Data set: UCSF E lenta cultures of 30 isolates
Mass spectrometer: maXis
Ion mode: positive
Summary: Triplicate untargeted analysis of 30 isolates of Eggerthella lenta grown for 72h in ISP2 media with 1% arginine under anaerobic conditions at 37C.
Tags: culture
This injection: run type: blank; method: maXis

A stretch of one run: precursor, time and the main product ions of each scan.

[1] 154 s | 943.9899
# & Peak m/z & abundance \\
1 & 943.993 & 999 \\
2 & 941.011 & 130 \\
3 & 808.709 & 137 \\
4 & 486.230 & 154 \\
5 & 442.794 & 123 \\
6 & 435.439 & 133 \\
7 & 368.917 & 165 \\
8 & 324.990 & 123 \\
9 & 169.106 & 140 \\
10 & 165.027 & 119 \\

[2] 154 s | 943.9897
# & Peak m/z & abundance \\
1 & 943.991 & 999 \\
2 & 819.300 & 123 \\
3 & 616.747 & 100 \\
4 & 611.551 & 95 \\
5 & 587.727 & 90 \\
6 & 552.164 & 118 \\
7 & 347.960 & 108 \\
8 & 239.074 & 90 \\
9 & 190.004 & 113 \\
10 & 165.008 & 93 \\

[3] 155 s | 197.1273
# & Peak m/z & abundance \\
1 & 197.127 & 999 \\
2 & 179.071 & 176 \\
3 & 174.987 & 176 \\
4 & 154.075 & 256 \\
5 & 139.051 & 224 \\
6 & 135.076 & 204 \\
7 & 110.060 & 176 \\
8 & 95.085 & 268 \\
9 & 86.091 & 196 \\
10 & 84.963 & 212 \\

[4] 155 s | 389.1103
# & Peak m/z & abundance \\
1 & 299.070 & 450 \\
2 & 227.042 & 299 \\
3 & 226.048 & 283 \\
4 & 225.043 & 904 \\
5 & 223.060 & 923 \\
6 & 209.035 & 276 \\
7 & 209.010 & 270 \\
8 & 207.032 & 999 \\
9 & 191.002 & 424 \\
10 & 149.046 & 631 \\

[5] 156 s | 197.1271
# & Peak m/z & abundance \\
1 & 197.129 & 999 \\
2 & 195.034 & 125 \\
3 & 188.090 & 117 \\
4 & 186.025 & 109 \\
5 & 174.983 & 150 \\
6 & 154.965 & 122 \\
7 & 141.138 & 237 \\
8 & 129.102 & 125 \\
9 & 107.047 & 98 \\
10 & 86.094 & 98 \\

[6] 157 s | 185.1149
# & Peak m/z & abundance \\
1 & 185.117 & 999 \\
2 & 176.059 & 267 \\
3 & 167.103 & 222 \\
4 & 161.970 & 272 \\
5 & 161.069 & 247 \\
6 & 156.978 & 161 \\
7 & 137.091 & 161 \\
8 & 126.968 & 172 \\
9 & 109.066 & 348 \\
10 & 101.952 & 278 \\

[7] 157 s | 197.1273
# & Peak m/z & abundance \\
1 & 197.128 & 999 \\
2 & 186.036 & 98 \\
3 & 174.994 & 88 \\
4 & 154.973 & 181 \\
5 & 154.072 & 103 \\
6 & 151.985 & 101 \\
7 & 139.074 & 142 \\
8 & 123.040 & 101 \\
9 & 109.100 & 90 \\
10 & 75.027 & 85 \\

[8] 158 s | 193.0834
# & Peak m/z & abundance \\
1 & 193.085 & 999 \\
2 & 147.081 & 136 \\
3 & 137.056 & 105 \\
4 & 136.050 & 131 \\
5 & 135.042 & 256 \\
6 & 133.958 & 107 \\
7 & 133.089 & 125 \\
8 & 123.055 & 183 \\
9 & 110.008 & 122 \\
10 & 107.052 & 163 \\

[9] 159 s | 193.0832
# & Peak m/z & abundance \\
1 & 193.085 & 999 \\
2 & 181.137 & 202 \\
3 & 178.978 & 153 \\
4 & 176.101 & 161 \\
5 & 171.963 & 186 \\
6 & 139.076 & 165 \\
7 & 135.041 & 268 \\
8 & 133.117 & 198 \\
9 & 126.131 & 231 \\
10 & 114.968 & 161 \\

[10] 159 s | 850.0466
# & Peak m/z & abundance \\
1 & 850.050 & 182 \\
2 & 809.011 & 240 \\
3 & 808.009 & 999 \\
4 & 675.980 & 221 \\
5 & 551.049 & 77 \\
6 & 543.954 & 81 \\
7 & 245.936 & 171 \\
8 & 228.911 & 104 \\
9 & 227.926 & 191 \\
10 & 225.110 & 84 \\

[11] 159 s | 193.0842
# & Peak m/z & abundance \\
1 & 193.083 & 999 \\
2 & 168.994 & 133 \\
3 & 152.071 & 120 \\
4 & 150.030 & 149 \\
5 & 137.026 & 146 \\
6 & 135.043 & 130 \\
7 & 134.059 & 169 \\
8 & 123.044 & 123 \\
9 & 120.941 & 159 \\
10 & 97.065 & 120 \\

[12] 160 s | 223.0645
# & Peak m/z & abundance \\
1 & 223.066 & 829 \\
2 & 210.014 & 357 \\
3 & 209.013 & 775 \\
4 & 207.036 & 999 \\
5 & 198.996 & 345 \\
6 & 191.097 & 248 \\
7 & 191.002 & 363 \\
8 & 118.999 & 224 \\
9 & 115.093 & 218 \\
10 & 95.054 & 297 \\

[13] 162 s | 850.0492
# & Peak m/z & abundance \\
1 & 850.045 & 133 \\
2 & 809.008 & 151 \\
3 & 808.003 & 999 \\
4 & 807.913 & 61 \\
5 & 676.996 & 72 \\
6 & 675.981 & 97 \\
7 & 299.926 & 76 \\
8 & 245.938 & 72 \\
9 & 228.911 & 64 \\
10 & 175.988 & 64 \\

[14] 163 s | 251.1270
# & Peak m/z & abundance \\
1 & 251.128 & 999 \\
2 & 241.030 & 155 \\
3 & 233.132 & 105 \\
4 & 211.159 & 108 \\
5 & 195.086 & 118 \\
6 & 194.977 & 112 \\
7 & 157.087 & 102 \\
8 & 111.083 & 122 \\
9 & 83.050 & 115 \\
10 & 80.947 & 135 \\

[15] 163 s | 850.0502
# & Peak m/z & abundance \\
1 & 811.012 & 80 \\
2 & 809.010 & 191 \\
3 & 808.004 & 999 \\
4 & 675.979 & 125 \\
5 & 616.802 & 67 \\
6 & 501.133 & 66 \\
7 & 298.100 & 60 \\
8 & 246.924 & 80 \\
9 & 167.941 & 79 \\
10 & 153.000 & 76 \\

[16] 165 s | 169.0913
# & Peak m/z & abundance \\
1 & 153.055 & 231 \\
2 & 151.114 & 288 \\
3 & 145.048 & 231 \\
4 & 130.006 & 295 \\
5 & 128.987 & 320 \\
6 & 124.990 & 256 \\
7 & 123.082 & 999 \\
8 & 109.063 & 871 \\
9 & 84.957 & 416 \\
10 & 81.071 & 250 \\

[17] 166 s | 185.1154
# & Peak m/z & abundance \\
1 & 185.115 & 999 \\
2 & 181.135 & 51 \\
3 & 167.124 & 37 \\
4 & 163.114 & 133 \\
5 & 145.102 & 114 \\
6 & 141.033 & 37 \\
7 & 138.064 & 64 \\
8 & 116.075 & 47 \\
9 & 109.065 & 37 \\
10 & 97.968 & 43 \\

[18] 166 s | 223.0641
# & Peak m/z & abundance \\
1 & 209.014 & 999 \\
2 & 208.033 & 781 \\
3 & 207.033 & 722 \\
4 & 205.090 & 386 \\
5 & 191.005 & 747 \\
6 & 178.964 & 311 \\
7 & 145.049 & 361 \\
8 & 112.991 & 504 \\
9 & 109.064 & 344 \\
10 & 90.090 & 386 \\

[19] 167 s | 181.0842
# & Peak m/z & abundance \\
1 & 181.084 & 999 \\
2 & 163.127 & 179 \\
3 & 153.140 & 226 \\
4 & 141.956 & 368 \\
5 & 139.930 & 171 \\
6 & 138.039 & 160 \\
7 & 123.079 & 215 \\
8 & 123.043 & 208 \\
9 & 121.029 & 255 \\
10 & 97.968 & 168 \\

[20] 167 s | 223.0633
# & Peak m/z & abundance \\
1 & 209.010 & 351 \\
2 & 207.034 & 999 \\
3 & 197.982 & 389 \\
4 & 190.996 & 359 \\
5 & 178.966 & 320 \\
6 & 165.091 & 397 \\
7 & 161.108 & 320 \\
8 & 133.068 & 435 \\
9 & 112.957 & 397 \\
10 & 101.954 & 351 \\

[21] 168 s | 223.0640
# & Peak m/z & abundance \\
1 & 207.034 & 999 \\
2 & 191.000 & 557 \\
3 & 189.054 & 315 \\
4 & 176.984 & 230 \\
5 & 175.027 & 303 \\
6 & 169.034 & 230 \\
7 & 149.056 & 388 \\
8 & 147.079 & 309 \\
9 & 140.986 & 381 \\
10 & 109.065 & 218 \\

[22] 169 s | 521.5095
# & Peak m/z & abundance \\
1 & 498.487 & 999 \\
2 & 480.975 & 398 \\
3 & 451.489 & 537 \\
4 & 442.487 & 373 \\
5 & 385.841 & 313 \\
6 & 308.958 & 253 \\
7 & 295.270 & 249 \\
8 & 282.140 & 259 \\
9 & 229.920 & 378 \\
10 & 209.125 & 249 \\

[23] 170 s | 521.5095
# & Peak m/z & abundance \\
1 & 519.510 & 205 \\
2 & 508.005 & 309 \\
3 & 507.498 & 585 \\
4 & 498.491 & 999 \\
5 & 451.497 & 886 \\
6 & 438.190 & 326 \\
7 & 415.703 & 192 \\
8 & 310.084 & 238 \\
9 & 281.132 & 192 \\
10 & 129.103 & 347 \\

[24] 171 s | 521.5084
# & Peak m/z & abundance \\
1 & 507.495 & 999 \\
2 & 498.989 & 303 \\
3 & 498.496 & 623 \\
4 & 451.492 & 437 \\
5 & 442.984 & 230 \\
6 & 442.485 & 732 \\
7 & 395.472 & 340 \\
8 & 377.457 & 255 \\
9 & 229.923 & 417 \\
10 & 202.950 & 239 \\

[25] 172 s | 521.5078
# & Peak m/z & abundance \\
1 & 507.998 & 190 \\
2 & 507.494 & 999 \\
3 & 499.027 & 197 \\
4 & 498.496 & 453 \\
5 & 451.492 & 888 \\
6 & 444.103 & 178 \\
7 & 442.488 & 530 \\
8 & 388.977 & 168 \\
9 & 338.670 & 187 \\
10 & 167.090 & 171 \\

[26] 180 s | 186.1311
# & Peak m/z & abundance \\
1 & 186.130 & 297 \\
2 & 181.129 & 130 \\
3 & 175.083 & 130 \\
4 & 163.115 & 999 \\
5 & 161.068 & 105 \\
6 & 145.104 & 619 \\
7 & 143.089 & 114 \\
8 & 127.093 & 423 \\
9 & 107.049 & 111 \\
10 & 84.962 & 128 \\

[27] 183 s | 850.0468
# & Peak m/z & abundance \\
1 & 850.059 & 218 \\
2 & 809.051 & 137 \\
3 & 808.986 & 95 \\
4 & 807.999 & 999 \\
5 & 675.974 & 181 \\
6 & 583.969 & 129 \\
7 & 563.964 & 128 \\
8 & 232.919 & 141 \\
9 & 225.931 & 87 \\
10 & 185.948 & 133 \\

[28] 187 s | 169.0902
# & Peak m/z & abundance \\
1 & 141.135 & 557 \\
2 & 140.005 & 514 \\
3 & 135.099 & 514 \\
4 & 127.073 & 514 \\
5 & 126.055 & 813 \\
6 & 120.033 & 928 \\
7 & 116.049 & 542 \\
8 & 109.063 & 999 \\
9 & 84.956 & 699 \\
10 & 81.068 & 528 \\

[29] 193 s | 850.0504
# & Peak m/z & abundance \\
1 & 850.041 & 201 \\
2 & 810.025 & 134 \\
3 & 808.992 & 127 \\
4 & 808.003 & 999 \\
5 & 675.984 & 131 \\
6 & 441.009 & 144 \\
7 & 297.928 & 153 \\
8 & 245.940 & 201 \\
9 & 228.911 & 163 \\
10 & 227.925 & 159 \\

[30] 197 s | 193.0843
# & Peak m/z & abundance \\
1 & 193.081 & 999 \\
2 & 168.983 & 494 \\
3 & 145.073 & 402 \\
4 & 135.043 & 741 \\
5 & 131.972 & 371 \\
6 & 107.088 & 391 \\
7 & 105.031 & 536 \\
8 & 97.065 & 422 \\
9 & 91.051 & 484 \\
10 & 84.961 & 330 \\
